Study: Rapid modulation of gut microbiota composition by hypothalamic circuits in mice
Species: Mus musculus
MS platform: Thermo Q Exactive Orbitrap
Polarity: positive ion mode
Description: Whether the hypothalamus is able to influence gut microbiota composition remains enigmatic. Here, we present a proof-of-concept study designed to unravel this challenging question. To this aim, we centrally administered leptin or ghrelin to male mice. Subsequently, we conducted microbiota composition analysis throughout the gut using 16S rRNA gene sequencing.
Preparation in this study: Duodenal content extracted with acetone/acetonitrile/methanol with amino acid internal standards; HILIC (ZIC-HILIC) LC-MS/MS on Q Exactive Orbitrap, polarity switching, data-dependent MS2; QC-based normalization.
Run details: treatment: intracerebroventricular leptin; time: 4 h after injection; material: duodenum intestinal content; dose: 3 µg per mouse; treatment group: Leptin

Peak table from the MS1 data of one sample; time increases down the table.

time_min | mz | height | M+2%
16.95 | 137.1035 | 2.3e5 | -
16.95 | 129.1022 | 2.2e5 | -
16.95 | 146.1652 | 2.0e5 | -
16.95 | 276.1915 | 1.9e5 | -
16.95 | 160.0968 | 1.7e5 | -
16.95 | 343.2084 | 1.7e5 | -
16.95 | 247.0373 | 1.6e5 | -
16.95 | 83.0810 | 1.6e5 | -
16.95 | 83.0403 | 1.4e5 | -
16.95 | 187.1804 | 1.2e5 | -
16.95 | 154.1235 | 1.1e5 | -
16.95 | 312.1775 | 9.6e4 | -
16.95 | 237.0085 | 7.2e4 | -
16.95 | 373.2189 | 6.8e4 | -
16.95 | 576.3245 | 5.9e4 | -
16.95 | 264.0274 | 5.4e4 | -
16.95 | 269.0191 | 5.0e4 | -
16.95 | 167.0815 | 3.9e4 | -
16.95 | 343.2336 | 3.3e4 | -
16.95 | 299.1826 | 2.8e4 | -
16.95 | 228.1341 | 2.8e4 | -
17.00 | 114.0622 | 1.9e5 | -
17.00 | 232.1652 | 1.9e5 | -
17.00 | 462.2668 | 1.7e5 | -
17.00 | 352.2959 | 1.0e5 | -
17.00 | 438.2343 | 9.7e4 | -
17.00 | 288.6661 | 7.7e4 | -
17.00 | 152.0221 | 5.8e4 | -
17.00 | 171.1128 | 4.0e4 | -
17.00 | 400.3205 | 3.7e4 | -
17.00 | 276.0540 | 3.5e4 | -
17.00 | 172.1080 | 3.3e4 | -
17.00 | 154.0974 | 2.9e4 | -
17.06 | 310.1759 | 1.4e5 | -
17.06 | 284.1350 | 8.2e4 | -
17.06 | 141.0481 | 6.2e4 | -
17.06 | 123.0995 | 3.0e4 | -
17.11 | 151.0614 | 1.5e6 | -
17.11 | 185.1284 | 1.1e6 | -
17.11 | 130.1590 | 9.9e5 | -
17.11 | 74.0601 | 7.1e5 | -
17.11 | 369.2493 | 4.3e5 | -
17.11 | 361.2190 | 8.3e4 | -
17.11 | 506.3007 | 6.4e4 | -
17.11 | 114.0339 | 5.9e4 | -
17.11 | 377.2988 | 3.9e4 | -
17.11 | 268.1628 | 3.5e4 | -
17.11 | 430.2404 | 2.9e4 | -
17.16 | 246.1810 | 1.2e6 | -
17.16 | 123.5942 | 3.1e5 | -
17.16 | 205.1546 | 2.3e5 | -
17.16 | 241.1293 | 1.8e5 | -
17.16 | 475.2409 | 1.6e5 | -
17.16 | 249.0956 | 1.1e5 | -
17.16 | 290.1818 | 6.1e4 | -
17.16 | 288.2278 | 4.6e4 | -
17.16 | 164.1070 | 3.0e4 | -
17.16 | 353.2985 | 2.8e4 | -
17.22 | 257.1241 | 5.4e5 | -
17.22 | 329.1928 | 1.6e5 | -
17.22 | 279.1060 | 1.3e5 | -
17.22 | 430.2656 | 5.7e4 | -
17.22 | 95.0635 | 3.8e4 | -
17.32 | 133.0971 | 1.4e6 | -
17.32 | 260.1965 | 3.2e5 | -
17.32 | 386.2145 | 6.7e4 | -
17.32 | 177.0610 | 4.6e4 | -
17.32 | 81.0253 | 4.5e4 | -
17.38 | 116.0706 | 1.5e6 | -
17.38 | 144.9821 | 1.2e6 | -
17.38 | 88.0757 | 1.0e6 | -
17.38 | 317.1929 | 2.8e5 | -
17.38 | 338.1818 | 2.7e5 | -
17.38 | 244.1652 | 1.6e5 | -
17.38 | 315.2024 | 1.2e5 | -
17.38 | 345.2129 | 1.1e5 | -
17.38 | 638.5708 | 4.1e4 | -
17.38 | 144.1383 | 4.0e4 | -
17.38 | 476.3059 | 3.2e4 | -
17.38 | 118.0661 | 2.9e4 | -
17.38 | 222.1122 | 2.9e4 | -
17.38 | 438.3207 | 2.9e4 | -
17.38 | 150.0913 | 2.8e4 | -
17.43 | 359.2033 | 3.5e4 | -
17.54 | 83.0576 | 2.8e5 | -
17.54 | 278.1279 | 3.0e4 | -
17.59 | 284.1350 | 2.7e5 | -
17.59 | 310.1756 | 7.6e4 | -
17.59 | 164.9204 | 3.6e4 | -
17.65 | 243.1086 | 3.7e5 | -
17.65 | 288.2279 | 2.7e5 | -
17.65 | 144.6177 | 8.5e4 | -
17.70 | 213.0981 | 1.2e6 | -
17.70 | 130.1590 | 1.0e6 | -
17.70 | 137.0458 | 7.9e5 | -
17.70 | 82.0481 | 6.5e5 | -
17.70 | 270.1194 | 3.7e5 | -
17.70 | 104.1070 | 3.7e5 | -
17.70 | 376.2954 | 1.6e5 | -
17.70 | 114.0621 | 1.6e5 | -
17.70 | 260.1714 | 1.1e5 | -
17.70 | 235.0800 | 1.0e5 | -
17.70 | 292.1012 | 9.5e4 | -
17.70 | 213.6391 | 8.3e4 | -
17.70 | 265.0905 | 6.3e4 | -
17.70 | 251.1851 | 3.1e4 | -
17.70 | 132.0967 | 2.8e4 | -
17.75 | 289.1867 | 1.2e5 | -
17.75 | 250.1218 | 3.6e4 | -
17.81 | 83.0803 | 1.1e5 | -
17.81 | 333.1876 | 3.8e4 | -
17.86 | 137.0458 | 7.2e5 | -
17.86 | 331.1972 | 8.0e4 | -
17.86 | 138.1025 | 4.3e4 | -
17.86 | 183.9651 | 4.1e4 | -
17.86 | 170.1174 | 4.0e4 | -
17.92 | 246.1559 | 7.9e5 | -
17.92 | 513.3084 | 9.9e4 | -
17.97 | 167.1179 | 3.8e4 | -
18.02 | 151.6256 | 6.9e5 | -
18.02 | 302.2433 | 3.8e4 | -
18.02 | 344.1558 | 3.7e4 | -
18.08 | 319.1973 | 8.0e4 | -
18.08 | 172.1080 | 3.2e4 | -
18.13 | 276.1664 | 1.1e6 | -
18.13 | 349.2078 | 2.6e5 | -
18.13 | 232.1403 | 2.6e5 | -
18.13 | 298.1482 | 9.0e4 | -
18.13 | 275.1712 | 7.4e4 | -
18.13 | 371.1897 | 6.2e4 | -
18.13 | 353.2989 | 3.2e4 | -
18.13 | 242.1497 | 3.0e4 | -
18.19 | 170.1651 | 5.5e5 | -
18.24 | 305.1816 | 1.2e5 | -
18.24 | 380.3267 | 5.3e4 | -
18.24 | 347.2033 | 4.5e4 | -
18.24 | 114.0732 | 3.6e4 | -
18.24 | 174.1124 | 2.8e4 | -
18.29 | 144.9821 | 1.2e6 | -
18.29 | 130.1590 | 1.0e6 | -
18.29 | 218.1498 | 7.3e5 | -
18.29 | 82.0481 | 6.4e5 | -
18.29 | 141.1134 | 6.0e5 | -
18.29 | 79.9898 | 5.8e5 | -
18.29 | 173.0784 | 2.2e5 | -
18.29 | 240.1316 | 1.2e5 | -
18.29 | 138.0662 | 3.0e4 | -
18.29 | 251.1850 | 2.8e4 | -
18.35 | 289.1615 | 1.3e5 | -
18.35 | 441.3398 | 3.2e4 | -
18.35 | 157.1335 | 2.8e4 | -
18.45 | 248.1602 | 1.6e6 | -
18.45 | 270.1421 | 2.3e5 | -
18.45 | 303.1770 | 1.1e5 | -
18.45 | 97.0396 | 7.2e4 | -
18.45 | 363.1980 | 5.9e4 | -
18.45 | 90.0942 | 2.8e4 | -
18.45 | 200.1029 | 2.8e4 | -
18.51 | 161.1284 | 6.1e5 | -
18.51 | 204.1342 | 3.1e5 | -
18.51 | 139.0976 | 1.6e5 | -
18.51 | 572.2420 | 9.6e4 | -
18.51 | 122.0712 | 3.8e4 | -
18.56 | 114.0624 | 1.3e5 | -
18.62 | 262.1507 | 7.8e5 | -
18.62 | 246.1559 | 2.9e5 | -
18.62 | 284.1326 | 1.0e5 | -
18.62 | 167.0814 | 3.4e4 | -
18.72 | 218.1498 | 2.3e5 | -
18.72 | 261.1555 | 1.4e5 | -
18.72 | 335.1920 | 5.8e4 | -
18.72 | 90.0942 | 2.8e4 | -
18.78 | 206.1518 | 3.9e5 | -
18.78 | 275.1710 | 1.1e5 | -
18.78 | 341.1562 | 3.2e4 | -
18.83 | 151.0614 | 1.6e6 | -
18.83 | 142.9480 | 1.2e5 | -
18.83 | 83.0811 | 1.1e5 | -
18.83 | 175.1440 | 4.3e4 | -
18.83 | 629.2630 | 3.3e4 | -
18.88 | 137.0458 | 6.5e5 | -
18.88 | 216.1956 | 3.1e4 | -
18.88 | 267.9623 | 3.0e4 | -
18.94 | 234.1446 | 4.3e5 | -
18.94 | 256.1264 | 9.9e4 | -
18.94 | 134.0712 | 3.1e4 | -
18.99 | 130.1339 | 7.8e4 | -
18.99 | 114.0336 | 3.7e4 | -
19.04 | 610.5399 | 5.2e4 | -
19.04 | 96.9218 | 2.9e4 | -
19.04 | 243.9414 | 2.8e4 | -
19.04 | 236.9067 | 2.8e4 | -
19.10 | 156.1495 | 7.2e4 | -
19.15 | 84.0663 | 4.4e4 | -
19.21 | 109.0760 | 6.5e4 | -
19.26 | 130.1590 | 1.2e6 | -
19.26 | 79.9898 | 6.1e5 | -
19.26 | 190.9792 | 6.5e4 | -
19.26 | 400.2953 | 5.4e4 | -
19.26 | 192.9761 | 3.6e4 | -
19.26 | 167.9224 | 3.2e4 | -
19.32 | 104.0706 | 4.5e5 | -
19.32 | 395.7151 | 2.9e4 | -
19.37 | 144.1496 | 4.8e4 | -
19.42 | 117.1386 | 8.2e4 | -
19.42 | 143.1542 | 4.2e4 | -
19.42 | 174.9533 | 2.9e4 | -
19.42 | 126.1277 | 2.8e4 | -
19.47 | 137.0458 | 5.8e5 | -
19.47 | 171.1491 | 4.4e5 | -
19.47 | 192.9444 | 2.0e5 | -
19.47 | 175.9542 | 6.8e4 | -
19.47 | 135.0028 | 6.2e4 | -
19.47 | 635.5423 | 2.9e4 | -
19.47 | 90.0942 | 2.8e4 | -
19.53 | 107.9668 | 9.7e5 | -
19.53 | 123.9407 | 2.0e5 | -
19.53 | 208.9183 | 7.6e4 | -
19.53 | 140.1069 | 3.3e4 | -
19.58 | 161.1648 | 1.2e5 | -
19.58 | 154.9901 | 5.8e4 | -
19.58 | 81.0481 | 4.5e4 | -
19.64 | 80.9479 | 1.2e5 | -
19.64 | 83.0397 | 1.1e5 | -
19.64 | 181.8992 | 3.4e4 | -
19.64 | 218.9810 | 2.8e4 | -
19.69 | 227.9254 | 4.3e4 | -
19.69 | 81.0252 | 3.7e4 | -
19.74 | 90.9766 | 1.5e5 | -
19.74 | 535.2925 | 2.8e4 | -
19.80 | 141.1134 | 5.1e5 | -
19.80 | 83.0810 | 1.2e5 | -
19.80 | 165.9254 | 9.1e4 | -
19.80 | 277.9216 | 5.8e4 | -
19.80 | 250.9027 | 3.6e4 | -
19.80 | 291.0324 | 3.0e4 | -
19.85 | 114.1025 | 1.1e5 | -
19.85 | 114.0989 | 3.6e4 | -
19.85 | 293.8954 | 3.2e4 | -
19.85 | 230.9148 | 3.2e4 | -
19.85 | 161.1283 | 3.1e4 | -
19.96 | 85.0760 | 5.2e4 | -
20.07 | 82.9449 | 4.2e4 | -
20.07 | 113.0840 | 3.5e4 | -
20.07 | 114.0336 | 3.5e4 | -
20.07 | 136.0869 | 3.4e4 | -
20.12 | 130.1590 | 1.1e6 | -
20.12 | 188.1757 | 7.4e5 | -
20.12 | 82.0481 | 5.8e5 | -
20.12 | 103.1229 | 1.5e5 | -
20.12 | 81.0251 | 3.9e4 | -
20.17 | 88.0757 | 1.1e6 | -
20.17 | 79.9897 | 5.1e5 | -
20.17 | 104.0706 | 4.2e5 | -
20.17 | 94.0525 | 3.3e5 | -
20.17 | 199.9172 | 3.5e4 | -
20.17 | 182.1386 | 3.0e4 | -
20.23 | 90.0943 | 3.2e4 | -
20.23 | 355.3395 | 3.1e4 | -
20.23 | 123.0997 | 2.8e4 | -
20.23 | 195.0876 | 2.8e4 | -
20.28 | 181.9881 | 3.8e5 | -
20.28 | 198.9783 | 4.8e4 | -
20.34 | 196.0038 | 9.4e4 | -
20.39 | 159.1491 | 1.7e5 | -
20.39 | 208.9489 | 3.4e4 | -
20.44 | 184.0028 | 2.4e5 | -
20.44 | 139.0178 | 9.0e4 | -
20.44 | 312.9424 | 6.0e4 | -
20.44 | 241.9612 | 4.8e4 | -
20.44 | 203.0086 | 4.7e4 | -
20.44 | 109.0716 | 3.0e4 | -
20.44 | 329.9326 | 3.0e4 | -
20.50 | 151.0613 | 1.5e6 | -
20.50 | 181.0283 | 7.0e5 | -
20.50 | 208.0392 | 5.5e5 | -
20.50 | 225.0292 | 4.5e5 | 29
20.50 | 193.9736 | 2.9e5 | -
20.50 | 268.9801 | 1.0e5 | -
20.50 | 210.9636 | 9.6e4 | -
20.50 | 251.9900 | 8.8e4 | -
20.50 | 222.0547 | 6.5e4 | -
20.50 | 313.9604 | 5.0e4 | -
20.50 | 244.0350 | 4.2e4 | -
20.50 | 142.0974 | 3.4e4 | -
20.50 | 128.1433 | 3.3e4 | -
20.50 | 375.2238 | 3.0e4 | -
20.50 | 212.9793 | 2.8e4 | -
20.50 | 255.9436 | 2.8e4 | -
20.55 | 125.9858 | 2.3e5 | -
20.55 | 186.0185 | 1.3e5 | -
20.55 | 102.0338 | 1.3e5 | -
20.55 | 122.5470 | 1.1e5 | -
20.55 | 129.1385 | 7.8e4 | -
20.55 | 296.9703 | 7.7e4 | -
20.55 | 140.0014 | 6.8e4 | -
20.55 | 186.0072 | 6.5e4 | -
20.55 | 213.0180 | 5.8e4 | -
20.60 | 124.1000 | 1.1e6 | -
20.60 | 91.0582 | 1.0e6 | -
20.60 | 120.0655 | 9.3e5 | -
20.60 | 86.0963 | 8.6e5 | -
20.60 | 94.0620 | 7.1e5 | -
20.60 | 61.0399 | 6.1e5 | -
20.60 | 62.0603 | 6.0e5 | -
20.60 | 79.9897 | 6.0e5 | -
20.60 | 156.0720 | 4.7e5 | -
20.60 | 176.1134 | 3.5e5 | -
20.60 | 150.0762 | 3.2e5 | -
20.60 | 121.0647 | 2.8e5 | -
20.60 | 70.0652 | 2.6e5 | -
20.60 | 131.0814 | 2.1e5 | -
20.60 | 177.1021 | 1.8e5 | -
20.60 | 138.1156 | 1.6e5 | -
20.60 | 79.0430 | 1.6e5 | -
20.60 | 147.1127 | 1.5e5 | -
20.60 | 117.0658 | 1.5e5 | -
20.60 | 133.0316 | 1.1e5 | -
20.60 | 160.0756 | 9.2e4 | -
20.60 | 171.0055 | 7.0e4 | -
20.60 | 152.0540 | 6.3e4 | -
20.60 | 207.9892 | 5.5e4 | -
20.60 | 126.0913 | 4.8e4 | -
20.60 | 173.0433 | 3.2e4 | -
20.60 | 396.3100 | 2.9e4 | -
20.60 | 113.1073 | 2.9e4 | -
20.60 | 200.0341 | 2.8e4 | -
20.60 | 157.1334 | 2.8e4 | -
20.60 | 73.0841 | 2.8e4 | -
20.66 | 125.0759 | 1.5e5 | -
20.66 | 129.1046 | 4.3e4 | -
20.71 | 83.0396 | 1.1e5 | -
20.77 | 103.1229 | 6.7e4 | -
20.77 | 237.9243 | 4.1e4 | -
20.82 | 69.0448 | 1.9e5 | -
20.82 | 83.0804 | 1.5e5 | -
20.82 | 65.0193 | 9.3e4 | -
20.82 | 220.9343 | 7.4e4 | -
20.82 | 81.0642 | 4.0e4 | -
20.82 | 123.0916 | 3.4e4 | -
20.82 | 222.9983 | 2.9e4 | -
20.82 | 299.1822 | 2.8e4 | -
20.87 | 130.1590 | 1.2e6 | -
20.87 | 74.0601 | 7.9e5 | -
20.87 | 104.0705 | 7.3e5 | -
20.87 | 82.0481 | 5.7e5 | -
20.87 | 141.1134 | 5.6e5 | -
20.87 | 94.0525 | 3.5e5 | -
20.87 | 60.0810 | 2.5e5 | -
20.87 | 125.1073 | 7.0e4 | -
20.87 | 155.0925 | 6.2e4 | -
20.87 | 227.9536 | 3.4e4 | -
20.87 | 228.1340 | 2.9e4 | -
20.93 | 88.0757 | 1.2e6 | -
20.93 | 96.0443 | 1.8e5 | -
20.93 | 110.0600 | 1.1e5 | -
20.93 | 134.0634 | 5.0e4 | -
20.98 | 116.1069 | 1.1e5 | -
20.98 | 199.1804 | 5.6e4 | -
20.98 | 240.0961 | 3.0e4 | -
20.98 | 476.3056 | 2.8e4 | -
21.09 | 114.0722 | 3.7e4 | -
21.14 | 89.0791 | 5.0e4 | -
21.30 | 83.0808 | 1.1e5 | -
21.36 | 151.0614 | 1.5e6 | -
21.36 | 116.0705 | 1.1e6 | -
21.36 | 137.0457 | 5.8e5 | -
21.36 | 82.0481 | 5.8e5 | -
21.36 | 79.9897 | 4.8e5 | -
21.36 | 128.1070 | 1.0e5 | -
21.36 | 238.0990 | 6.4e4 | -
21.36 | 172.1524 | 4.3e4 | -
21.36 | 164.1070 | 3.8e4 | -
21.36 | 118.0660 | 2.8e4 | -
21.46 | 155.9738 | 3.8e4 | -
21.52 | 81.0252 | 3.6e4 | -
21.57 | 132.0767 | 5.7e5 | -
21.57 | 82.0481 | 5.3e5 | -
21.57 | 83.0402 | 1.1e5 | -
21.57 | 114.0621 | 8.3e4 | -
21.57 | 204.1230 | 6.4e4 | -
21.57 | 160.1331 | 4.7e4 | -
21.57 | 95.0572 | 3.5e4 | -
21.57 | 114.0719 | 3.2e4 | -
21.57 | 114.0336 | 2.9e4 | -
21.62 | 88.0757 | 1.1e6 | -
21.78 | 89.1073 | 1.5e6 | -
21.78 | 72.0808 | 8.7e5 | -
21.78 | 83.0806 | 1.3e5 | -
21.78 | 81.0423 | 9.1e4 | -
21.78 | 135.0028 | 7.2e4 | -
21.78 | 114.0624 | 7.2e4 | -
21.78 | 111.0917 | 3.7e4 | -
21.84 | 130.1590 | 1.1e6 | -
21.84 | 88.0757 | 1.1e6 | -
21.84 | 137.0457 | 5.3e5 | -
21.84 | 141.1134 | 5.2e5 | -
21.84 | 168.1230 | 1.8e5 | -
21.84 | 82.0526 | 5.0e4 | -
21.84 | 166.1226 | 3.8e4 | -
